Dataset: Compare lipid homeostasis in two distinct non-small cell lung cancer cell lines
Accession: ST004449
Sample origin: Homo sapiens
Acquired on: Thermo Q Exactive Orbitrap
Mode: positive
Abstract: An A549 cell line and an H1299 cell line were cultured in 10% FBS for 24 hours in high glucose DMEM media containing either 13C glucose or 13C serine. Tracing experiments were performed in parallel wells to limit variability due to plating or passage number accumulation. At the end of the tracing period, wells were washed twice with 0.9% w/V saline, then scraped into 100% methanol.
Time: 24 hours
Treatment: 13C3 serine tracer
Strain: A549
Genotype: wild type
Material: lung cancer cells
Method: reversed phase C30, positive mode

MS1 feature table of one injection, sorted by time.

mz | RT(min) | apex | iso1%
664.643 | 16.50 | 2.6e6 | -
724.507 | 16.56 | 1.2e6 | 50
536.165 | 16.60 | 1.2e6 | 51
631.496 | 16.64 | 4.6e6 | 46
586.438 | 16.66 | 3.9e6 | 39
671.609 | 16.67 | 2.1e6 | 47
540.332 | 16.80 | 9.9e5 | -
701.563 | 16.81 | 6.8e6 | 46
715.582 | 16.81 | 4.0e6 | 39
675.590 | 16.81 | 2.2e6 | 46
729.648 | 16.81 | 1.3e6 | -
693.601 | 16.83 | 5.0e6 | 45
1028.933 | 16.83 | 1.7e6 | -
652.449 | 16.84 | 2.9e6 | 48
607.391 | 16.84 | 1.6e6 | 41
1194.819 | 16.90 | 3.0e6 | 69
802.491 | 16.90 | 1.9e6 | 44
1222.850 | 16.90 | 1.5e6 | 69
1029.937 | 16.90 | 1.3e6 | 33
983.875 | 16.96 | 2.7e6 | 74
367.336 | 16.97 | 1.1e6 | 30
744.698 | 16.99 | 1.1e7 | 54
733.692 | 16.99 | 3.7e6 | -
759.716 | 16.99 | 2.0e6 | -
718.673 | 16.99 | 2.0e6 | -
879.653 | 16.99 | 2.0e6 | 52
795.709 | 17.00 | 1.5e6 | 59
999.871 | 17.00 | 1.3e6 | 70
464.373 | 17.06 | 1.5e6 | 34
703.654 | 17.07 | 5.7e6 | 26
745.659 | 17.07 | 1.6e6 | -
728.667 | 17.09 | 4.9e6 | -
840.589 | 17.09 | 1.2e6 | 65
663.640 | 17.10 | 2.0e6 | -
641.303 | 17.11 | 2.0e6 | -
759.716 | 17.14 | 3.4e6 | -
502.292 | 17.14 | 1.7e6 | 27
734.694 | 17.14 | 1.3e6 | -
732.688 | 17.16 | 5.1e7 | -
716.667 | 17.16 | 2.4e7 | -
